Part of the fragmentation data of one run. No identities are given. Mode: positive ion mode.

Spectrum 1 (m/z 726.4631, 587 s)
685.4331|100%, 686.4369|46%, 687.4402|11%, 726.4586|1%, 688.4457|1%

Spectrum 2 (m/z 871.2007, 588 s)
871.2003|100%, 239.0974|2%, 168.0480|1%, 167.0462|1%, 240.0941|1%, 225.0275|1%, 418.9995|1%, 420.9944|1%, 869.2211|1%, 300.0524|1%, 536.9475|1%, 535.9545|1%, 868.2515|1%, 625.0444|1%, 867.2068|1%, 226.9375|1%, 782.1625|1%, 221.0800|1%

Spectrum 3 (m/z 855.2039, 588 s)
855.2007|100%, 167.0531|3%, 239.0924|3%, 480.9591|2%, 299.0607|2%, 240.0873|2%, 359.0293|2%, 168.0567|2%, 551.0334|2%, 853.2352|2%, 357.0627|2%, 685.4338|2%, 615.4866|2%, 300.0479|1%, 852.1790|1%, 357.0101|1%, 415.0327|1%, 169.0330|1%

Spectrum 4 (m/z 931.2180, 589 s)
931.2189|100%, 929.2246|82%, 928.9172|1%, 928.2268|1%, 239.0876|1%, 361.0181|1%, 357.0663|1%

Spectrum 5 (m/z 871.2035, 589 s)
871.2015|100%, 167.0484|4%, 239.0910|4%, 225.0453|4%, 299.0619|3%, 226.9484|3%, 869.2147|2%, 285.0195|2%, 240.0920|2%, 206.1809|2%, 158.9602|2%, 223.0854|1%, 227.9579|1%, 218.9126|1%, 840.2019|1%, 167.0280|1%, 868.2220|1%, 355.0734|1%

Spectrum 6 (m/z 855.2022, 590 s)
855.1964|100%, 239.0936|4%, 167.0482|4%, 416.0355|3%, 361.0231|3%, 853.2242|3%, 168.0539|2%, 359.0308|2%, 638.0919|2%, 480.9646|2%, 685.3908|2%, 192.1720|1%, 355.0767|1%, 550.0452|1%, 344.9758|1%, 549.0311|1%, 345.9772|1%, 853.0610|1%

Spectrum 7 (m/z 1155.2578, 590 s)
1155.2611|100%, 1153.2640|84%, 356.0709|2%, 357.0703|2%, 371.0990|2%, 355.0652|2%, 541.1204|2%, 373.1016|2%, 372.1007|1%, 374.0896|1%, 223.0607|1%, 542.1161|1%, 447.0949|1%, 429.0875|1%, 299.0586|1%, 300.0553|1%, 467.0970|1%, 975.1824|1%

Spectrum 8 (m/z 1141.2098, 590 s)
1141.2114|100%, 1139.2140|74%, 1139.0208|5%, 355.0633|4%, 357.0785|4%, 239.0894|4%, 216.9255|3%, 299.0355|3%, 301.0420|3%, 1138.2126|3%, 314.1069|2%, 226.9254|2%, 371.0470|2%, 342.8560|2%, 551.0438|2%, 1139.7018|2%, 134.9939|2%, 357.0556|2%

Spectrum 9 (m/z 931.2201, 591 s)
931.2178|100%, 929.2263|92%, 928.9713|2%, 239.0933|1%, 928.8791|1%, 167.0517|1%

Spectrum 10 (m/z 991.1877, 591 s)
991.1879|100%, 989.1936|89%, 988.9106|1%, 988.8716|1%, 930.2384|1%

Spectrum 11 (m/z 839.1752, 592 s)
839.1769|100%, 357.0657|9%, 355.0652|9%, 356.0667|8%, 299.0538|6%, 361.0252|6%, 359.0281|5%, 300.0609|4%, 371.1021|4%, 360.0297|4%, 223.0616|3%, 301.0565|3%, 358.0696|3%, 372.0974|3%, 225.0511|3%, 431.0860|2%, 373.0948|2%, 285.0079|2%

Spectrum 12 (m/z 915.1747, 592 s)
915.1738|100%, 779.2188|4%, 781.2198|3%, 226.9477|3%, 780.2116|2%, 825.1218|2%, 782.2133|2%, 856.2277|1%, 158.9622|1%, 240.0918|1%, 167.0479|1%, 913.1890|1%, 355.0706|1%, 856.1592|1%, 299.0544|1%, 855.1722|1%, 420.9974|1%, 257.1335|1%

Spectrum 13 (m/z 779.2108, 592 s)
779.2076|100%, 355.0710|9%, 357.0666|7%, 356.0694|7%, 299.0635|6%, 359.0256|6%, 300.0609|4%, 301.0590|4%, 225.0407|3%, 373.0912|3%, 361.0251|3%, 358.0685|3%, 223.0603|3%, 371.1031|2%, 360.0228|2%, 286.9987|2%, 641.5196|2%, 374.0764|2%

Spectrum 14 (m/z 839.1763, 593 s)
839.1746|100%, 355.0663|11%, 356.0637|10%, 357.0671|8%, 299.0583|7%, 301.0570|6%, 223.0626|5%, 359.0263|5%, 300.0610|4%, 285.0103|4%, 779.2136|4%, 225.0539|4%, 431.0885|3%, 360.0239|3%, 371.0944|3%, 361.0223|3%, 780.2115|3%, 224.0635|3%

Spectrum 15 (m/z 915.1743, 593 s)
915.1732|100%, 779.2050|6%, 780.2147|5%, 781.2054|4%, 226.9479|3%, 158.9624|2%, 167.0483|2%, 825.0903|2%, 782.1793|2%, 913.2329|1%, 855.2163|1%, 224.0639|1%, 779.1296|1%, 857.2123|1%, 827.1450|1%, 856.2056|1%, 299.0574|1%, 241.0888|1%

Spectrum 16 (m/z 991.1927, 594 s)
991.1917|100%, 989.1967|88%, 355.0729|1%

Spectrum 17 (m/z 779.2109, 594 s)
779.2103|100%, 355.0739|8%, 357.0664|7%, 641.5052|6%, 356.0709|6%, 299.0565|5%, 300.0601|5%, 301.0550|4%, 225.0421|4%, 642.4942|3%, 359.0340|3%, 360.0334|3%, 223.0662|3%, 373.1038|3%, 303.0144|3%, 285.0093|3%, 429.0872|3%, 372.1012|2%

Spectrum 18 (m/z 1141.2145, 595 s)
1141.2158|100%, 1139.2196|86%, 870.2138|5%, 1082.2377|4%, 373.0674|4%, 869.1687|3%, 869.2296|3%, 158.9557|3%, 625.0416|3%, 358.9954|3%, 300.0632|3%, 1138.1626|2%, 1138.9680|2%, 225.0299|2%, 871.2122|2%, 976.1510|2%, 1137.2272|2%, 960.1492|2%

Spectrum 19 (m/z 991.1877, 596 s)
991.1846|100%, 989.1965|73%, 988.2298|1%, 869.2373|1%, 988.8184|1%, 300.0658|1%, 931.2272|1%

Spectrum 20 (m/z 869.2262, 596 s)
869.2244|100%, 355.0708|11%, 237.0780|11%, 357.0672|9%, 299.0621|8%, 356.0659|6%, 238.0749|5%, 239.0771|4%, 358.0653|4%, 359.0281|4%, 300.0626|4%, 361.0241|3%, 431.0835|3%, 285.0082|3%, 167.0534|3%, 360.0289|3%, 223.0718|3%, 286.0076|3%

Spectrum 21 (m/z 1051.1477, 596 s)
1051.1521|100%, 1049.1610|51%, 226.9464|11%, 991.1775|7%, 916.2059|6%, 915.1404|4%, 992.1841|4%, 1048.1428|3%, 362.9245|3%, 294.9299|3%, 359.0567|3%, 848.6622|3%, 919.1588|2%, 149.0394|2%, 965.1196|2%, 430.8804|2%, 641.5015|2%, 1033.1790|2%

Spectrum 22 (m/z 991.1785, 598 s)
991.1786|100%, 989.1945|48%, 239.0938|2%, 988.1979|1%, 988.9341|1%, 987.2013|1%, 839.1661|1%, 226.9455|1%, 987.2787|1%, 167.0574|1%, 758.0217|1%, 722.5754|1%

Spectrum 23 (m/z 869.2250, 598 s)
869.2278|100%, 237.0750|15%, 357.0572|10%, 355.0712|9%, 299.0650|8%, 239.0761|8%, 356.0630|7%, 226.9500|7%, 430.0789|6%, 867.2235|6%, 167.0549|5%, 372.0932|5%, 181.0652|5%, 359.0071|5%, 238.0678|4%, 226.0376|4%, 373.1012|4%, 300.0612|4%

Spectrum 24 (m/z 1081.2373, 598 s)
1079.2458|100%, 1081.2334|79%, 946.0884|4%, 226.9510|4%, 1078.2896|3%, 135.0120|3%, 211.0162|3%, 1078.2090|3%, 1078.9392|3%, 773.0873|3%, 1077.2354|3%, 359.0283|2%, 836.0450|2%, 343.0264|2%, 1078.9862|2%, 808.5621|2%, 941.0393|2%, 921.1462|2%

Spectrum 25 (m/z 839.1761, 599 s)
839.1757|100%, 355.0675|5%, 356.0690|4%, 223.0618|4%, 299.0609|4%, 357.0659|4%, 300.0616|2%, 301.0606|2%, 371.0996|2%, 359.0273|2%, 225.0444|2%, 372.1004|2%, 373.0904|1%, 285.0082|1%, 358.0668|1%, 224.0614|1%, 360.0255|1%, 361.0232|1%

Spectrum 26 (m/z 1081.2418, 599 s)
1081.2432|100%, 1079.2426|94%, 1079.1075|12%, 1077.2935|3%, 1078.2196|3%, 226.9478|2%, 922.1207|2%, 873.2282|2%, 240.0996|2%, 1078.1758|2%, 467.1107|2%, 299.0231|2%, 491.0345|2%, 167.0517|2%, 239.1004|2%, 923.0952|2%, 565.0984|2%, 359.0272|2%

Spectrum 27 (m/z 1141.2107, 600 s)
1141.2084|100%, 1139.2109|73%, 1139.0955|10%, 1138.9728|4%, 1055.1156|3%, 774.0711|3%, 226.9497|3%, 1138.2446|3%, 300.0758|2%, 1138.8721|2%, 1138.7401|2%, 960.1573|2%, 239.0739|2%, 959.1401|2%, 223.0631|2%, 983.1212|2%, 1028.1115|2%, 847.1194|2%

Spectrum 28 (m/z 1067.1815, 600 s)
1067.1837|100%, 1065.2010|87%, 1064.2180|31%, 1063.2108|28%, 1065.0658|10%, 930.2175|9%, 1064.0809|7%, 1063.1083|6%, 226.9500|6%, 285.0377|5%, 931.1940|5%, 929.2313|4%, 907.0816|3%, 1064.0171|3%, 1064.8585|3%, 135.0114|3%, 1063.3210|2%, 834.0539|2%

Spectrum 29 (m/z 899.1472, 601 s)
899.1390|100%, 223.0588|7%, 355.0716|6%, 299.0662|5%, 225.0396|4%, 300.0532|4%, 357.0759|3%, 356.0620|3%, 841.1835|3%, 301.0472|3%, 840.1840|3%, 839.1540|2%, 167.0524|2%, 474.9975|2%, 418.9936|2%, 285.0028|2%, 239.0887|2%, 158.9633|2%

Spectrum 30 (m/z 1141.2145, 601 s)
1141.2096|100%, 1139.2163|83%, 1138.9875|4%, 226.9436|4%, 355.0683|3%, 294.9454|3%, 299.0556|3%, 169.0521|3%, 1137.2303|3%, 467.1107|2%, 1138.2034|2%, 357.0604|2%, 433.0874|2%, 1138.6910|2%, 158.9563|2%, 639.1072|2%, 899.1773|2%, 461.9627|2%

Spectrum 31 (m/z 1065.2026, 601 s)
1065.1998|100%, 1063.2203|71%, 929.2281|7%, 239.0974|7%, 1063.0203|7%, 909.0810|5%, 931.2242|5%, 930.2294|4%, 1062.2004|4%, 299.0532|4%, 167.0534|3%, 930.2057|3%, 1061.2585|3%, 355.0642|3%, 226.9471|3%, 743.9974|3%, 932.2442|3%, 287.0334|3%

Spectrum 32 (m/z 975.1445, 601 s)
975.1437|100%, 839.1772|22%, 973.2036|16%, 972.2108|11%, 226.9592|10%, 167.0483|10%, 840.1987|9%, 973.1004|9%, 841.1615|8%, 239.0991|8%, 841.1921|8%, 419.9926|7%, 168.0546|6%, 842.1952|5%, 161.0173|5%, 221.1722|5%, 903.1324|5%, 839.0925|5%

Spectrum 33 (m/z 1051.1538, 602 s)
1051.1486|100%, 1049.1661|79%, 226.9544|12%, 1049.0103|9%, 990.2078|8%, 1048.9476|7%, 1047.1814|6%, 1047.2488|6%, 158.9543|6%, 237.0811|6%, 915.1815|5%, 1048.2010|5%, 848.6505|5%, 372.0993|4%, 990.1526|4%

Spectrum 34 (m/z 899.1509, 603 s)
899.1493|100%, 223.0625|13%, 299.0717|7%, 355.0706|7%, 840.1505|4%, 356.0691|4%, 841.1801|4%, 842.1577|4%, 301.0638|4%, 225.0480|4%, 285.0030|4%, 476.0099|3%, 839.1719|3%, 300.0602|3%, 357.0634|3%, 420.9915|3%, 300.0309|3%, 362.0070|3%

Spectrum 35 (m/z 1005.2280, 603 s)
1005.2325|100%, 1003.2466|61%, 1001.2572|3%, 869.2197|3%, 1002.2298|2%, 871.2324|2%, 872.2191|2%, 299.0600|2%, 239.0957|2%, 870.2374|2%, 430.0960|1%, 167.0498|1%, 300.0619|1%, 359.0317|1%, 446.1246|1%, 491.0791|1%, 371.1059|1%, 301.0613|1%

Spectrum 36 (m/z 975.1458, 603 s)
975.1521|100%, 973.1669|28%, 226.9465|14%, 167.0469|11%, 840.1624|9%, 973.2697|8%, 239.0624|7%, 355.0601|7%, 840.4955|7%, 839.1680|6%, 225.0444|6%, 239.0902|6%, 918.1738|6%, 841.1664|6%, 840.1058|5%, 973.0880|5%, 916.1823|5%, 149.0387|5%

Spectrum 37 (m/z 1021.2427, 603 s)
1019.2452|100%, 1021.2325|86%, 541.1213|39%, 299.0580|18%, 507.0951|16%, 239.0909|16%, 542.1116|14%, 355.0686|14%, 467.1197|13%, 615.1544|11%, 226.9505|10%, 467.0853|10%, 356.0734|9%, 359.0275|8%, 357.0704|8%, 1019.0642|8%, 615.1223|7%, 433.0696|7%

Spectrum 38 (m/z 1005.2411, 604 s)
1005.2428|100%, 1003.2448|99%, 355.0699|2%, 356.0709|2%, 357.0673|1%, 359.0293|1%

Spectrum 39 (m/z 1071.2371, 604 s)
541.1181|100%, 1003.2459|60%, 1004.2446|59%, 542.1186|52%, 1005.2435|52%, 507.0949|40%, 543.1205|32%, 615.1417|31%, 467.1015|28%, 1068.1908|26%, 1006.2477|26%, 1067.1904|26%, 1069.1781|24%, 508.0896|18%, 581.1082|18%, 616.1418|16%, 433.0688|15%, 617.1305|14%

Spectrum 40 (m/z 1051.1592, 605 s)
1051.1617|100%, 1049.1567|80%, 1048.9468|10%, 913.0197|9%, 300.0536|8%, 915.1671|8%, 917.2100|7%, 1048.2125|7%, 1047.2571|6%, 913.1548|6%, 1048.7140|6%, 355.0551|6%, 240.0959|5%, 565.1042|5%, 242.0992|5%, 916.2405|5%, 375.0712|5%, 302.0509|5%

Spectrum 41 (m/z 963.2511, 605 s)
299.0604|100%, 239.0919|86%, 359.0267|68%, 355.0659|53%, 167.0525|49%, 225.0411|36%, 429.0866|30%, 300.0583|23%, 415.0356|23%, 360.0271|20%, 240.0947|18%, 430.0873|17%, 361.0240|14%, 356.0672|13%, 281.0486|12%, 301.0553|12%, 416.0364|11%, 221.0836|11%

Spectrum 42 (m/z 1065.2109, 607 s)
1065.2122|100%, 1063.2148|89%, 1004.2518|14%, 1005.2438|13%, 1003.2529|12%, 1006.2538|7%, 541.1270|6%, 1007.2379|5%, 1062.9755|3%, 615.1403|2%, 507.0908|2%, 1008.2645|2%, 1005.1104|2%, 467.1026|2%, 167.0527|1%, 1004.1329|1%, 1062.1970|1%, 581.1093|1%

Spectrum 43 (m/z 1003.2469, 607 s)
1003.2465|100%, 355.0682|7%, 356.0683|4%, 357.0668|3%, 359.0274|3%, 371.0987|3%, 299.0614|3%, 429.0882|2%, 372.0982|2%, 430.0884|2%, 373.0960|2%, 360.0314|1%, 223.0604|1%, 300.0609|1%, 361.0283|1%, 431.0835|1%, 285.0089|1%, 301.0573|1%

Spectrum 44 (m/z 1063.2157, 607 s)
1063.2136|100%, 1003.2501|11%, 1005.2380|10%, 1004.2484|9%, 355.0699|7%, 1006.2513|6%, 1007.2425|4%, 299.0583|3%, 418.9947|2%, 356.0722|2%, 429.0843|2%, 300.0661|2%, 357.0696|2%, 359.0325|1%, 223.0513|1%, 563.0751|1%, 239.0993|1%, 1008.2618|1%

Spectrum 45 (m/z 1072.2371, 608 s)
541.1199|100%, 1003.2505|59%, 1004.2474|59%, 542.1206|50%, 1005.2456|46%, 507.0940|39%, 543.1231|30%, 615.1410|29%, 1006.2456|28%, 467.0984|25%, 616.1384|19%, 1068.1997|19%, 508.0963|18%, 1069.1918|15%, 1007.2404|15%, 581.1106|14%, 433.0740|13%, 509.0923|12%

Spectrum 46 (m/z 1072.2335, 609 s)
541.1180|100%, 542.1185|57%, 1005.2447|52%, 1004.2452|52%, 1003.2466|51%, 507.0912|38%, 543.1113|32%, 1006.2446|32%, 1068.2041|25%, 615.1355|24%, 1069.1897|23%, 467.0958|21%, 616.1350|18%, 508.0905|18%, 581.1120|15%, 1007.2422|15%, 509.0854|15%, 617.1326|14%

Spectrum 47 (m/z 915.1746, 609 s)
915.1764|100%, 913.1910|28%, 239.0965|2%, 226.9526|1%, 912.9825|1%, 480.9564|1%, 225.0409|1%, 223.0602|1%, 299.0539|1%, 912.1792|1%, 912.2311|1%, 300.0605|1%, 240.0923|1%, 911.8135|1%, 241.0828|1%, 169.0429|1%, 684.9639|1%, 479.9493|1%

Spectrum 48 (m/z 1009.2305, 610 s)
1006.2368|100%, 1005.2418|89%, 1007.2240|68%, 1009.2241|17%, 1004.2439|9%, 1005.8694|1%

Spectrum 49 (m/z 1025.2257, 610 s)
541.1219|100%, 542.1199|50%, 1022.2194|46%, 1023.2051|39%, 615.1394|39%, 1021.2202|37%, 543.1133|28%, 507.0894|28%, 467.0967|27%, 616.1409|22%, 617.1416|21%, 689.1559|19%, 581.1069|15%, 359.0378|15%, 355.0695|15%, 509.0960|14%, 541.0489|13%, 433.0710|13%

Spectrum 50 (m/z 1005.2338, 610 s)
1003.2405|100%, 1005.2344|98%, 356.0653|1%

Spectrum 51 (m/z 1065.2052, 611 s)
1065.2048|100%, 1063.2073|89%, 1005.2471|3%, 1062.9960|3%, 1004.2455|3%, 1003.2037|2%, 1003.2469|2%, 1006.2365|2%, 1062.8441|1%, 239.0924|1%, 541.1035|1%, 355.0675|1%

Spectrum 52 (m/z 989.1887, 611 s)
989.1866|100%, 299.0479|2%, 355.0608|2%, 987.2239|2%, 987.1733|2%, 357.0629|1%, 416.0295|1%, 300.0516|1%, 240.0925|1%, 359.0151|1%, 361.0336|1%, 239.0919|1%, 346.9790|1%, 430.0905|1%, 917.1796|1%, 221.0749|1%, 986.2534|1%, 431.0890|1%

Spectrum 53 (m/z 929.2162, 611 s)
929.2184|100%, 239.0867|3%, 927.2013|2%, 241.0860|2%, 223.0566|2%, 147.0629|2%, 225.0311|2%, 167.0584|1%, 168.0501|1%, 356.0765|1%, 240.0966|1%, 359.0079|1%, 221.0747|1%, 497.0081|1%, 419.9866|1%, 226.9476|1%, 373.0567|1%, 537.9868|1%

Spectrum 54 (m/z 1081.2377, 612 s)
1081.2366|100%, 1079.2406|93%, 541.1127|1%, 1078.2367|1%

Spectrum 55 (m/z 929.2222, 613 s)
929.2186|100%, 239.0871|7%, 167.0541|6%, 355.0693|3%, 240.0910|3%, 359.0374|2%, 300.0557|2%, 474.9822|2%, 168.0452|2%, 299.0645|2%, 241.0891|2%, 417.0279|2%, 420.9989|2%, 221.0772|2%, 564.0538|2%, 419.9890|2%, 927.2267|1%, 226.9108|1%

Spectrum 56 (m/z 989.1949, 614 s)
989.1907|100%, 239.0936|5%, 226.9536|4%, 167.0574|4%, 986.2672|3%, 987.1801|3%, 356.0674|3%, 564.0899|3%, 240.1039|3%, 987.2306|2%, 685.0115|2%, 355.0703|2%, 241.0919|2%, 415.0248|2%, 417.0321|2%, 985.2675|2%, 850.0969|2%, 240.0740|2%

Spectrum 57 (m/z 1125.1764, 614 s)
1125.1655|100%, 1123.1768|70%, 1123.0221|9%, 1121.1243|5%, 1003.2368|5%, 991.2400|4%, 1004.2446|4%, 417.0141|4%, 1054.1183|3%, 1121.2560|3%, 990.2325|3%, 239.0954|3%, 1063.2087|3%, 1122.9410|3%, 891.9614|3%, 138.9952|3%, 782.5740|3%, 1122.8582|3%

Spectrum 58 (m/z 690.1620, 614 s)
690.1590|100%, 361.0276|33%, 167.0547|23%, 362.0263|21%, 241.0885|17%, 225.0471|14%, 239.0845|14%, 359.0179|13%, 360.0254|13%, 363.0168|12%, 226.0477|12%, 358.0585|10%, 168.0534|9%, 223.0465|9%, 430.0809|9%, 227.0388|9%, 151.0379|9%, 375.0759|9%

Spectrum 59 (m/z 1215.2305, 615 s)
1215.2233|100%, 1213.2339|76%, 1212.9272|5%, 541.1307|5%, 158.9632|5%, 1212.9806|5%, 467.1121|5%, 542.1313|5%, 1007.2601|4%, 226.9542|4%, 225.0412|4%, 567.0488|4%, 1131.1780|4%, 362.8184|4%, 1212.2031|4%, 431.0962|3%, 1158.2719|3%, 937.0964|3%

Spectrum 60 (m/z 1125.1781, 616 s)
1125.1801|100%, 1123.1815|81%, 226.9521|11%, 239.0913|8%, 1003.2410|6%, 989.1901|5%, 1122.9928|4%, 986.0870|4%, 1122.8877|4%, 1068.1801|4%, 895.0333|4%, 167.0320|3%, 356.0661|3%, 541.1239|3%, 1122.2467|3%, 362.9304|3%, 1004.2753|3%, 995.1575|3%

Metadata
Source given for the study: animalia
Acquired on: maXis
Preparation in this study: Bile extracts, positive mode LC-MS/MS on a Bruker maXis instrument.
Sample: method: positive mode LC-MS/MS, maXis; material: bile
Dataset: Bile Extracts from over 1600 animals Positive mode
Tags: Bile Acids, Animals, Bile Salts
Accession: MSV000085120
